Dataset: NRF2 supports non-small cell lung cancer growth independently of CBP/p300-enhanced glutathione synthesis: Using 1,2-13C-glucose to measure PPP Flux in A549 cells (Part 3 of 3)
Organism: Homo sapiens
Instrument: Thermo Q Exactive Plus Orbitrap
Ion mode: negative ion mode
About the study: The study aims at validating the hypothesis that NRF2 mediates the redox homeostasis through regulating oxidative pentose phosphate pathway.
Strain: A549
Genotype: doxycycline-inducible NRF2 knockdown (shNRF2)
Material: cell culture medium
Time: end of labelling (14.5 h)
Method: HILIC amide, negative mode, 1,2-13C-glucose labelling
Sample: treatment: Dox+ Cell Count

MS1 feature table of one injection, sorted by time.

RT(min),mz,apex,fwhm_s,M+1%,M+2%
0.82,259.111,8.7e4,2,-,-
0.82,98.948,2.8e5,2,-,-
0.82,126.969,1.8e5,3,-,-
0.82,121.003,1.5e5,3,-,-
0.82,112.998,1.3e5,3,-,-
0.82,295.175,9.7e4,3,-,-
0.83,321.210,2.6e5,3,24,-
0.83,337.205,8.0e4,3,-,-
0.83,132.019,7.2e5,3,8,-
0.83,350.125,1.3e5,3,-,-
0.84,303.013,1.9e5,6,-,-
0.84,94.003,9.7e5,3,-,-
0.84,339.200,8.3e5,3,20,7
0.84,279.164,1.4e5,4,-,-
0.84,439.113,1.2e5,3,-,-
0.84,146.035,7.5e4,4,-,-
0.85,353.200,1.0e5,4,-,-
0.85,250.981,8.5e4,9,-,-
0.85,504.044,8.4e4,2,-,-
0.85,93.008,7.9e5,3,-,-
0.85,137.891,1.1e5,5,-,-
0.86,248.846,4.4e5,6,-,-
0.86,169.833,2.5e5,9,-,-
0.86,309.174,1.8e5,4,-,-
0.86,601.533,1.4e5,6,56,-
0.86,653.301,9.3e4,2,-,-
0.86,383.051,9.0e4,3,-,-
0.86,188.985,8.6e4,3,-,-
0.87,187.006,5.2e5,3,10,-
0.87,163.025,3.0e5,3,-,-
0.87,96.959,1.2e5,4,-,-
0.87,279.127,1.1e5,3,-,-
0.87,291.007,1.0e5,5,-,-
0.87,305.023,9.1e4,6,-,-
0.87,183.004,8.2e4,3,-,-
0.87,251.059,1.7e5,13,-,-
0.87,172.990,1.5e5,3,-,-
0.87,319.231,1.3e5,3,-,-
0.88,107.024,2.7e5,3,-,-
0.88,305.215,2.0e5,2,-,-
0.88,248.994,1.6e5,45,-,-
0.88,291.200,1.2e5,4,-,-
0.88,119.024,8.0e4,6,-,-
0.88,158.974,4.5e5,2,-,-
0.88,321.174,2.4e5,3,-,-
0.88,169.876,2.2e5,5,-,-
0.88,162.981,8.3e4,4,-,-
0.88,100.932,4.9e5,4,-,-
0.88,160.934,2.0e5,46,-,-
0.88,62.003,8.5e4,6,-,-
0.89,377.282,1.3e5,2,-,-
0.89,248.948,1.1e5,4,-,-
0.89,281.143,8.9e4,3,-,-
0.89,250.144,2.7e5,3,-,-
0.89,273.017,9.4e4,5,-,-
0.89,146.986,8.6e4,4,-,-
0.89,241.181,8.5e4,8,-,-
0.89,213.015,7.9e4,3,-,-
0.90,519.405,4.7e5,2,35,-
0.90,200.998,1.4e5,8,-,-
0.90,346.177,1.3e5,3,-,-
0.90,127.050,1.2e5,7,-,-
0.90,545.457,1.0e5,2,-,-
0.90,266.078,9.1e4,6,-,-
0.90,132.899,9.0e4,7,-,-
0.90,226.994,8.6e4,4,-,-
0.90,249.100,5.1e5,5,-,-
0.90,681.296,4.7e5,3,40,-
0.90,66.008,2.8e5,3,-,-
0.90,516.406,1.9e5,2,37,-
0.90,447.134,1.2e5,4,-,-
0.90,431.139,1.1e5,3,-,-
0.90,593.122,8.3e4,1,-,-
0.91,529.463,1.2e6,3,38,6
0.91,564.344,1.0e6,3,33,8
0.91,190.883,4.0e5,3,-,-
0.91,376.285,3.5e5,2,-,-
0.91,489.395,2.8e5,2,-,-
0.91,257.939,2.8e5,4,-,-
0.91,698.287,2.5e5,3,33,-
0.91,349.251,2.5e5,2,-,-
0.91,678.296,2.4e5,2,-,-
0.91,479.374,2.4e5,3,-,-
0.91,253.074,1.9e5,4,-,-
0.91,77.258,1.5e5,2,-,-
0.91,508.281,1.1e5,3,-,-
0.91,555.421,1.0e5,2,-,-
0.91,655.422,9.8e4,3,-,-
0.91,134.864,9.5e4,3,-,-
0.91,655.123,8.9e4,2,-,-
0.91,606.482,8.8e4,2,-,-
0.91,417.337,8.6e4,2,-,-
0.91,700.131,8.1e4,2,-,-
0.91,346.260,7.7e4,5,-,-
0.91,336.074,7.7e4,1,-,-
0.91,87.019,7.6e4,3,-,-
0.91,192.883,4.1e5,3,-,-
0.91,146.907,3.0e5,4,-,-
0.91,533.421,2.3e5,3,38,-
0.91,280.945,1.7e5,3,-,-
